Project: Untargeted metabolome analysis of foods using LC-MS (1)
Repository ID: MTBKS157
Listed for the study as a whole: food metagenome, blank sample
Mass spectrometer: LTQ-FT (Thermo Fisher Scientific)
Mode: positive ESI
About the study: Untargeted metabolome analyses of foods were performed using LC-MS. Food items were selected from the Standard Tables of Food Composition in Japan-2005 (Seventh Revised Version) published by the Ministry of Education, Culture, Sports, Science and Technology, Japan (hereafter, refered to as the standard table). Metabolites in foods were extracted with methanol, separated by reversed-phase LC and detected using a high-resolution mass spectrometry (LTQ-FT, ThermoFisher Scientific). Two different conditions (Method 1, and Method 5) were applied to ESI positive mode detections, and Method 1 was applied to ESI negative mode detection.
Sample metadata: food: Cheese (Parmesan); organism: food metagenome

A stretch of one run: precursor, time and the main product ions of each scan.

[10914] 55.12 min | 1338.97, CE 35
{491.28, 15} {570.38, 8} {638.49, 4} {641.48, 10} {735.42, 91} {736.42, 13} {740.55, 4} {788.63, 3} {806.43, 100} {807.50, 20} {905.41, 16} {963.54, 4} {1034.30, 3} {1052.61, 9} {1093.09, 6} {1199.46, 12} {1200.52, 4} {1206.32, 11} {1247.17, 3} {1253.18, 13} {1255.62, 18} {1256.26, 25} {1303.70, 9} {1320.70, 9}

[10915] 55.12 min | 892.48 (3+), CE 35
{491.42, 20} {736.55, 12} {739.30, 16} {740.24, 16} {805.35, 15} {807.45, 20} {838.41, 98} {839.33, 11} {936.00, 47} {936.75, 100} {937.46, 11} {971.60, 11} {972.37, 66} {1093.96, 33} {1094.66, 48} {1201.51, 11} {1207.65, 38} {1257.31, 32} {1939.63, 27} {1942.74, 72} {1951.56, 50} {1957.89, 12} {1960.93, 15} {1970.22, 14} {1972.52, 14} {1975.74, 20} {1985.45, 37} {1996.86, 14}

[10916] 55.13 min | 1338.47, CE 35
{491.39, 14} {542.42, 7} {570.32, 9} {638.29, 5} {641.42, 9} {735.46, 78} {740.42, 3} {806.52, 100} {905.40, 14} {1052.57, 8} {1092.98, 6} {1199.58, 15} {1206.10, 13} {1246.89, 5} {1247.54, 3} {1253.33, 9} {1255.69, 29} {1303.18, 4} {1303.92, 5} {1320.71, 10}

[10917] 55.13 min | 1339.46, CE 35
{473.20, 6} {491.35, 24} {492.39, 4} {570.44, 8} {641.40, 11} {735.39, 90} {736.36, 27} {788.50, 4} {806.43, 100} {807.49, 52} {905.30, 10} {906.42, 10} {1052.47, 8} {1084.97, 6} {1093.60, 14} {1190.80, 4} {1199.60, 14} {1200.55, 13} {1206.43, 8} {1207.20, 5} {1247.14, 10} {1254.45, 5} {1256.12, 62} {1256.90, 8} {1303.63, 7} {1304.69, 4} {1320.67, 13} {1321.77, 5}

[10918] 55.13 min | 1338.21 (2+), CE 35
{735.36, 22} {736.41, 29} {737.54, 13} {806.44, 24} {807.49, 35} {808.49, 19} {809.54, 9} {1207.89, 11} {1257.27, 20} {1257.88, 23} {1479.02, 9} {1625.79, 8} {1771.73, 11} {1773.04, 14} {1774.11, 20} {1870.25, 9} {1871.23, 47} {1872.17, 67} {1873.07, 100} {1874.12, 60} {1941.53, 15} {1942.38, 30} {1943.32, 71} {1944.16, 78} {1945.12, 78} {1967.40, 9} {1976.50, 26} {1986.53, 20}

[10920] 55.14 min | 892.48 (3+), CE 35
{739.74, 38} {805.12, 20} {806.35, 40} {807.42, 19} {808.48, 19} {813.12, 17} {828.93, 17} {838.30, 72} {838.95, 25} {927.50, 23} {935.81, 46} {936.82, 100} {971.60, 26} {972.52, 60} {1094.37, 94} {1207.39, 62} {1208.31, 21} {1257.13, 50} {1890.62, 17} {1902.90, 22} {1903.50, 96} {1933.70, 24} {1943.25, 51} {1953.98, 42} {1980.46, 21} {1984.33, 35} {1985.20, 55} {1994.79, 21}

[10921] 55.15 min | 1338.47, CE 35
{491.28, 12} {542.43, 4} {570.37, 11} {638.42, 5} {641.34, 8} {735.35, 76} {806.50, 100} {905.45, 11} {971.25, 3} {1052.49, 7} {1093.20, 10} {1190.72, 4} {1199.61, 11} {1206.15, 5} {1247.14, 6} {1253.19, 5} {1255.72, 43} {1303.80, 7} {1320.50, 7}

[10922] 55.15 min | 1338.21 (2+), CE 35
{735.35, 20} {736.39, 29} {737.42, 12} {806.43, 23} {807.41, 31} {808.44, 19} {1207.94, 9} {1257.13, 16} {1257.81, 14} {1626.21, 9} {1772.96, 15} {1773.97, 14} {1871.06, 32} {1872.07, 80} {1873.10, 95} {1874.14, 39} {1941.30, 8} {1942.26, 26} {1943.31, 75} {1944.14, 100} {1945.13, 34} {1972.30, 9} {1973.85, 11} {1981.78, 21} {1989.19, 14} {1992.69, 9} {1994.25, 8} {1998.98, 13}

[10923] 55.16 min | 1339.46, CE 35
{491.28, 15} {492.34, 3} {570.32, 9} {571.40, 4} {641.46, 8} {735.45, 69} {736.40, 30} {806.41, 100} {807.47, 43} {905.44, 9} {906.46, 7} {1052.41, 8} {1053.59, 4} {1093.41, 6} {1199.57, 13} {1200.56, 12} {1206.55, 8} {1207.38, 5} {1247.04, 4} {1253.76, 4} {1256.13, 58} {1256.83, 8} {1304.99, 5} {1320.79, 7} {1321.71, 10}

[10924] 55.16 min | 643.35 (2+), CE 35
{230.08, 7} {285.08, 6} {419.79, 4} {448.01, 20} {501.15, 4} {550.84, 3} {594.61, 7} {609.49, 10} {692.30, 6} {727.13, 4} {838.43, 100} {1001.54, 23} {1056.32, 43}

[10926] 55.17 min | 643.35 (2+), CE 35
{230.19, 10} {285.10, 9} {419.90, 4} {448.09, 27} {501.43, 4} {594.45, 7} {609.41, 10} {692.22, 5} {838.44, 100} {1001.56, 16} {1056.33, 56}

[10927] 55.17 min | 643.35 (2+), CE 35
{230.16, 10} {285.18, 9} {448.12, 28} {501.33, 5} {594.43, 7} {609.40, 12} {692.21, 6} {772.56, 5} {838.48, 100} {839.58, 9} {1001.53, 19} {1055.77, 6} {1056.39, 53} {1057.42, 4}

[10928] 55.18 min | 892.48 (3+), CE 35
{739.67, 50} {808.77, 23} {838.96, 81} {880.57, 27} {936.59, 37} {937.38, 83} {972.19, 35} {972.99, 24} {1094.86, 64} {1095.67, 27} {1207.89, 83} {1257.57, 35} {1258.38, 24} {1838.06, 40} {1876.23, 50} {1889.35, 27} {1928.57, 90} {1932.86, 31} {1942.84, 80} {1947.23, 26} {1960.36, 39} {1962.38, 87} {1976.26, 65} {1978.96, 57} {1984.90, 33} {1987.00, 51} {1992.66, 86} {1999.68, 100}

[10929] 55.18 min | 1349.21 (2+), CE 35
{757.45, 8} {828.48, 11} {927.69, 7} {974.68, 7} {1002.65, 15} {1074.70, 7} {1087.40, 8} {1090.41, 15} {1104.43, 11} {1203.47, 26} {1208.57, 13} {1209.38, 12} {1217.54, 100} {1221.71, 13} {1226.49, 9} {1253.24, 16} {1264.55, 18} {1267.07, 28} {1276.05, 52} {1326.92, 12} {1332.17, 21} {1332.92, 9} {1340.65, 11} {1695.98, 14} {1934.29, 11} {1976.12, 7} {1992.82, 9} {1998.22, 10}

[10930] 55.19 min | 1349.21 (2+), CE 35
{757.53, 16} {828.61, 16} {1002.68, 32} {1087.62, 18} {1090.56, 16} {1104.58, 14} {1203.35, 16} {1204.05, 16} {1209.49, 24} {1217.20, 50} {1217.93, 100} {1221.70, 16} {1253.08, 14} {1258.53, 14} {1264.19, 16} {1264.84, 25} {1267.12, 31} {1268.06, 14} {1275.81, 43} {1276.52, 64} {1332.14, 28} {1333.01, 19} {1340.94, 26} {1695.99, 21} {1696.95, 14} {1947.10, 13} {1970.67, 13} {1994.98, 14}

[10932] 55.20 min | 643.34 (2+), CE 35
{230.19, 11} {285.09, 9} {448.18, 23} {501.32, 5} {594.49, 6} {609.43, 10} {741.37, 4} {772.49, 7} {838.46, 100} {1001.60, 10} {1056.29, 47}

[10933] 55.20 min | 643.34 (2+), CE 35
{230.18, 11} {284.99, 11} {448.15, 29} {501.38, 5} {594.53, 7} {609.41, 10} {692.26, 7} {772.50, 5} {838.50, 100} {839.54, 13} {1001.52, 17} {1002.51, 4} {1056.31, 54} {1057.37, 8}

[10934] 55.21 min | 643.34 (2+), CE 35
{230.09, 18} {231.19, 3} {285.11, 13} {286.06, 4} {448.10, 30} {449.17, 20} {501.67, 7} {551.19, 3} {594.48, 11} {595.44, 4} {609.33, 18} {610.34, 6} {692.32, 5} {693.25, 5} {773.58, 4} {838.46, 76} {839.51, 100} {840.56, 10} {879.67, 3} {1001.71, 9} {1002.59, 18} {1003.58, 3} {1056.42, 21} {1057.35, 61} {1058.42, 10}

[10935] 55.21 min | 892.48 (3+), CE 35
{806.08, 11} {838.67, 28} {935.95, 11} {936.97, 10} {937.80, 29} {973.01, 9} {1095.22, 11} {1207.96, 15} {1822.42, 16} {1888.85, 57} {1900.75, 10} {1934.00, 18} {1954.91, 87} {1958.64, 100} {1961.18, 11} {1962.79, 70} {1963.90, 55} {1964.55, 10} {1967.59, 54} {1969.86, 22} {1970.58, 19} {1979.18, 24} {1985.88, 10} {1987.07, 99} {1994.87, 42} {1995.94, 18} {1997.34, 21} {1999.57, 22}

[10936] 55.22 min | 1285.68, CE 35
{617.42, 8} {678.66, 4} {754.93, 10} {952.89, 9} {978.43, 16} {1006.59, 8} {1073.84, 8} {1095.04, 24} {1137.89, 30} {1152.20, 14} {1173.13, 31} {1176.24, 11} {1178.72, 17} {1186.56, 8} {1244.24, 100} {1256.62, 6} {1257.72, 17}

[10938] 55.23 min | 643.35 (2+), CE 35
{230.18, 14} {285.13, 10} {419.76, 3} {448.15, 29} {501.33, 6} {594.40, 9} {609.47, 14} {692.18, 6} {772.53, 4} {838.50, 100} {839.52, 12} {1001.57, 17} {1002.56, 4} {1056.30, 53} {1057.30, 11}

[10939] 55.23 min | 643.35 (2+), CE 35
{230.15, 13} {285.01, 13} {448.13, 35} {449.20, 13} {501.53, 7} {594.38, 9} {609.40, 11} {610.46, 7} {692.30, 6} {741.52, 4} {772.45, 4} {838.49, 100} {839.49, 60} {1001.56, 15} {1002.65, 18} {1056.36, 37} {1057.34, 39}

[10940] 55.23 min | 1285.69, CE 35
{441.64, 7} {442.49, 9} {480.36, 12} {549.25, 6} {560.24, 40} {564.68, 13} {584.13, 33} {625.56, 8} {805.24, 4} {825.73, 22} {864.66, 10} {919.46, 11} {921.76, 6} {977.48, 9} {984.64, 10} {1003.52, 9} {1064.76, 18} {1094.87, 16} {1118.62, 69} {1159.13, 13} {1160.29, 7} {1176.31, 35} {1181.83, 47} {1218.66, 8} {1226.73, 8} {1252.54, 13} {1254.35, 100} {1285.59, 17}

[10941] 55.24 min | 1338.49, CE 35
{491.34, 13} {570.38, 9} {638.33, 5} {641.41, 9} {735.39, 83} {806.49, 100} {905.49, 19} {1052.60, 8} {1093.07, 7} {1199.54, 14} {1206.17, 6} {1207.55, 4} {1246.94, 4} {1253.14, 12} {1255.72, 26} {1303.53, 6} {1320.47, 9}

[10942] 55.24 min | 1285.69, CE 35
{504.72, 11} {559.73, 35} {594.64, 9} {611.06, 14} {622.70, 78} {644.18, 8} {718.39, 15} {757.62, 16} {768.77, 24} {800.90, 11} {828.62, 9} {932.78, 30} {940.69, 19} {978.81, 51} {1081.65, 28} {1240.24, 10} {1254.11, 52} {1259.11, 33} {1267.61, 11} {1268.50, 33} {1269.70, 13} {1273.11, 100}

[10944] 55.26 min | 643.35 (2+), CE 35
{230.10, 18} {231.08, 3} {285.03, 12} {286.07, 4} {419.90, 7} {448.05, 38} {449.21, 17} {501.60, 10} {594.41, 7} {595.47, 5} {609.45, 11} {610.41, 9} {692.20, 4} {693.34, 5} {741.41, 4} {773.51, 4} {838.48, 82} {839.49, 100} {840.62, 10} {1001.54, 13} {1002.62, 21} {1056.32, 33} {1057.37, 59} {1058.31, 5}

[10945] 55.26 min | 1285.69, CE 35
{403.70, 10} {496.53, 14} {502.62, 15} {585.17, 14} {722.05, 6} {742.70, 12} {807.49, 10} {866.76, 17} {877.34, 20} {931.72, 5} {933.87, 16} {984.76, 5} {1020.58, 16} {1045.58, 14} {1072.97, 10} {1103.60, 17} {1131.96, 24} {1151.57, 6} {1152.95, 15} {1168.99, 100} {1196.32, 26} {1205.75, 26} {1210.73, 5} {1221.21, 6} {1226.16, 54} {1232.66, 64} {1258.04, 28} {1269.83, 60}

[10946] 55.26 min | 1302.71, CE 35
{784.84, 18} {788.87, 4} {838.50, 17} {888.36, 9} {908.62, 7} {971.14, 4} {1033.81, 12} {1048.48, 3} {1097.89, 16} {1180.58, 24} {1283.69, 36} {1284.86, 100} {1286.03, 30} {1287.60, 5} {1288.55, 43}

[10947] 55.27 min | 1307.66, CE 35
{1193.78, 3} {1290.69, 100}

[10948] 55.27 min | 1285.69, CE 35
{425.38, 7} {702.21, 46} {809.51, 37} {821.87, 36} {927.71, 13} {994.93, 17} {1058.21, 100} {1060.46, 19} {1072.74, 11} {1093.62, 34} {1108.66, 88} {1121.37, 33} {1187.97, 33} {1204.83, 41} {1228.47, 22} {1241.88, 15} {1242.70, 25} {1251.85, 43} {1255.73, 42} {1262.03, 73} {1268.64, 29}

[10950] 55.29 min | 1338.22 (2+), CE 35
{491.24, 7} {735.45, 29} {806.43, 39} {905.45, 4} {1093.27, 3} {1199.68, 5} {1255.72, 11} {1303.58, 3} {1476.93, 8} {1623.96, 8} {1771.13, 16} {1870.03, 100} {1871.09, 3} {1941.08, 95} {1942.00, 4} {1952.44, 6} {1953.12, 5} {1983.71, 4} {1990.20, 7} {1993.53, 10} {1999.87, 4}

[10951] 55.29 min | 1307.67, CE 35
{1193.77, 3} {1218.78, 3} {1290.68, 100}

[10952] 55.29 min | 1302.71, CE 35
{491.12, 14} {806.53, 13} {842.71, 36} {878.27, 9} {898.70, 11} {905.56, 20} {911.65, 33} {1015.50, 100} {1106.83, 18} {1275.22, 49}

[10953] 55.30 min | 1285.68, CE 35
{427.46, 27} {582.42, 43} {625.36, 6} {790.38, 10} {828.61, 10} {888.59, 6} {990.81, 19} {1017.79, 38} {1022.83, 51} {1093.68, 8} {1120.98, 18} {1139.48, 25} {1183.65, 17} {1187.82, 6} {1222.54, 24} {1257.98, 5} {1261.76, 42} {1268.75, 100}

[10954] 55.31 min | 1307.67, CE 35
{1193.77, 3} {1290.74, 100} {1291.68, 43}

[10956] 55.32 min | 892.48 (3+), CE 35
{491.28, 8} {735.43, 23} {739.01, 19} {804.49, 11} {806.47, 34} {812.58, 8} {828.01, 6} {837.50, 72} {935.53, 100} {936.20, 6} {971.12, 70} {1052.50, 6} {1093.13, 45} {1199.52, 12} {1206.09, 46} {1255.70, 57} {1875.92, 9} {1930.04, 9} {1944.47, 7} {1960.40, 9} {1965.63, 9} {1969.43, 9} {1971.44, 17} {1972.28, 8} {1973.23, 52} {1980.99, 26} {1984.48, 6} {1990.28, 8}

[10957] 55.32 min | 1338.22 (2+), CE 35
{491.34, 6} {735.36, 30} {806.45, 39} {905.35, 4} {1052.51, 3} {1093.11, 4} {1199.61, 5} {1255.70, 13} {1476.75, 10} {1623.94, 6} {1771.06, 17} {1869.43, 5} {1870.04, 100} {1923.94, 3} {1941.09, 90} {1951.55, 3} {1963.17, 15} {1972.29, 6} {1979.41, 6} {1988.33, 10} {1989.91, 10} {1990.97, 3} {1997.54, 5} {1998.62, 4}

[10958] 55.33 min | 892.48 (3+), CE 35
{491.31, 7} {570.39, 3} {735.38, 23} {739.04, 32} {804.51, 7} {806.40, 31} {807.63, 6} {812.72, 11} {828.37, 8} {837.58, 72} {877.38, 5} {926.74, 8} {935.74, 100} {936.88, 3} {962.45, 5} {970.43, 3} {971.26, 71} {1052.59, 7} {1093.07, 45} {1093.71, 26} {1199.53, 13} {1200.64, 3} {1206.35, 45} {1255.95, 46} {1851.82, 9} {1974.70, 4} {1979.58, 4} {1980.69, 5}

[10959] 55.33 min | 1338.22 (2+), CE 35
{491.26, 9} {735.42, 41} {736.53, 10} {806.42, 54} {807.51, 13} {905.49, 7} {1052.53, 5} {1199.51, 9} {1256.02, 30} {1476.80, 9} {1477.69, 8} {1623.93, 8} {1624.86, 6} {1770.89, 15} {1772.02, 14} {1870.01, 100} {1871.02, 97} {1912.25, 5} {1915.99, 6} {1917.12, 11} {1940.48, 7} {1941.16, 91} {1942.13, 71} {1947.29, 9} {1956.89, 6} {1963.00, 5} {1988.94, 22} {1996.79, 22}

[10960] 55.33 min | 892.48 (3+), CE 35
{998.81, 7} {1762.26, 8} {1815.67, 4} {1843.16, 9} {1853.94, 21} {1871.26, 6} {1892.38, 25} {1902.09, 10} {1914.25, 11} {1917.09, 5} {1918.68, 5} {1920.45, 5} {1927.29, 8} {1932.05, 23} {1941.64, 7} {1958.81, 100} {1961.68, 23} {1966.47, 38} {1967.62, 11} {1974.28, 5} {1976.59, 19} {1985.92, 14} {1988.73, 16} {1989.60, 4} {1990.80, 8} {1993.10, 7} {1993.75, 6} {1996.15, 7}

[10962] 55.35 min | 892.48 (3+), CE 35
{491.33, 11} {735.44, 23} {738.97, 25} {804.45, 6} {806.53, 43} {812.43, 14} {837.44, 87} {872.06, 8} {877.56, 10} {926.77, 15} {935.58, 100} {936.30, 9} {971.08, 73} {1093.18, 69} {1199.46, 11} {1206.13, 42} {1255.71, 49} {1256.33, 7} {1870.20, 5} {1902.45, 8} {1905.49, 13} {1916.79, 12} {1937.88, 11} {1963.83, 6} {1975.41, 5} {1989.24, 12} {1990.21, 6} {1991.76, 9}

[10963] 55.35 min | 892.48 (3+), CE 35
{491.31, 7} {735.39, 17} {739.10, 24} {804.58, 7} {806.32, 32} {807.47, 6} {812.48, 8} {828.23, 9} {837.58, 75} {872.24, 5} {877.38, 5} {926.94, 11} {935.74, 100} {971.26, 57} {1093.37, 56} {1199.56, 11} {1206.40, 39} {1255.94, 34} {1877.34, 5} {1924.24, 6} {1950.10, 5} {1954.85, 10} {1959.83, 8} {1962.04, 5} {1969.95, 9} {1971.76, 7} {1994.93, 7} {1999.06, 5}

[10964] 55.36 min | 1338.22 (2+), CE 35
{491.33, 7} {735.35, 30} {806.44, 35} {905.52, 6} {1199.63, 9} {1206.09, 4} {1255.65, 14} {1476.85, 11} {1624.02, 7} {1770.94, 20} {1870.04, 100} {1871.13, 4} {1941.09, 89} {1946.54, 3} {1959.66, 4} {1963.79, 10} {1968.29, 5} {1982.93, 15} {1989.41, 7}

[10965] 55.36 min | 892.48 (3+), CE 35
{837.43, 9} {935.72, 11} {971.06, 10} {1093.26, 8} {1206.14, 7} {1255.69, 7} {1830.34, 18} {1855.72, 6} {1915.03, 9} {1945.18, 52} {1947.76, 61} {1953.94, 10} {1956.52, 17} {1957.48, 29} {1971.52, 7} {1974.42, 37} {1976.61, 6} {1977.78, 10} {1978.47, 11} {1983.63, 35} {1985.56, 88} {1988.78, 44} {1990.44, 11} {1992.02, 10} {1994.01, 8} {1995.59, 7} {1997.25, 20} {1998.70, 100}

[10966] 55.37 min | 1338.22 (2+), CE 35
{491.29, 11} {570.39, 6} {735.41, 43} {736.42, 13} {806.45, 50} {807.45, 17} {905.45, 5} {1052.60, 4} {1093.51, 4} {1199.56, 8} {1206.51, 7} {1256.04, 18} {1476.86, 10} {1477.90, 5} {1623.85, 7} {1624.85, 7} {1770.97, 13} {1772.03, 17} {1870.06, 100} {1871.09, 99} {1940.48, 9} {1941.15, 68} {1942.10, 87} {1943.52, 4} {1951.16, 7} {1972.70, 7} {1991.07, 6} {1995.86, 5}

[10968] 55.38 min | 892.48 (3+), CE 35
{491.31, 8} {735.52, 20} {738.92, 18} {806.41, 34} {812.48, 10} {828.01, 10} {837.48, 55} {877.55, 9} {926.70, 8} {935.59, 100} {971.08, 49} {1052.40, 6} {1093.25, 41} {1103.76, 6} {1199.65, 8} {1206.13, 43} {1206.79, 8} {1255.81, 32} {1892.94, 8} {1936.16, 17} {1949.90, 15} {1979.34, 7} {1987.09, 5} {1990.38, 18} {1992.89, 31} {1997.40, 8} {1998.47, 18} {1999.30, 21}

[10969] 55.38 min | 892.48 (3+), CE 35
{491.38, 5} {735.40, 24} {736.50, 4} {739.18, 25} {740.57, 4} {804.52, 10} {806.41, 31} {807.46, 7} {812.53, 9} {828.36, 5} {837.56, 81} {877.44, 6} {926.79, 12} {935.71, 100} {962.50, 7} {971.20, 72} {1052.38, 5} {1093.29, 61} {1199.48, 11} {1206.30, 53} {1255.84, 42} {1892.72, 5} {1935.11, 7} {1976.60, 4} {1987.94, 8} {1992.11, 20} {1993.75, 4} {1996.83, 6}

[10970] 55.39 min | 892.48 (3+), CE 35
{1814.35, 5} {1845.07, 4} {1873.23, 3} {1876.60, 4} {1891.93, 7} {1903.85, 17} {1931.61, 24} {1947.27, 13} {1953.21, 11} {1966.41, 4} {1972.11, 17} {1973.04, 4} {1980.96, 100} {1983.70, 6} {1988.66, 15} {1993.05, 10} {1999.85, 3}

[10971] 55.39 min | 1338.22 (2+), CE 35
{491.30, 8} {641.30, 4} {735.41, 39} {736.49, 12} {806.40, 48} {807.55, 16} {905.47, 8} {1093.50, 6} {1199.55, 7} {1200.58, 4} {1206.50, 6} {1253.66, 4} {1255.62, 9} {1256.26, 16} {1320.66, 5} {1476.81, 8} {1478.00, 7} {1623.86, 6} {1770.96, 16} {1772.03, 16} {1870.07, 96} {1871.10, 100} {1928.26, 5} {1941.07, 81} {1942.12, 87} {1947.02, 9} {1996.77, 7} {1998.27, 8}

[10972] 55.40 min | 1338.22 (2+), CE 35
{806.42, 12} {1256.35, 10} {1320.83, 31} {1367.58, 12} {1637.20, 13} {1770.95, 9} {1868.44, 13} {1870.08, 35} {1889.09, 14} {1905.13, 11} {1910.38, 12} {1920.27, 13} {1928.80, 100} {1941.15, 30} {1947.66, 30} {1952.87, 18} {1959.95, 11} {1962.57, 53} {1967.59, 9} {1972.29, 10} {1976.59, 25} {1982.37, 8} {1983.45, 46} {1984.91, 17} {1988.79, 18} {1991.68, 62} {1997.12, 11} {1999.26, 19}

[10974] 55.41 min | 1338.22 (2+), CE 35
{735.49, 15} {806.50, 20} {1199.64, 6} {1320.24, 15} {1476.87, 11} {1867.23, 6} {1870.07, 73} {1883.29, 14} {1884.95, 7} {1890.10, 7} {1899.66, 7} {1918.81, 16} {1920.86, 21} {1922.07, 22} {1935.63, 11} {1941.16, 59} {1958.16, 7} {1962.83, 33} {1964.31, 8} {1978.22, 9} {1981.43, 17} {1985.33, 51} {1985.98, 26} {1987.30, 8} {1992.30, 9} {1994.59, 23} {1997.58, 100} {1998.99, 18}
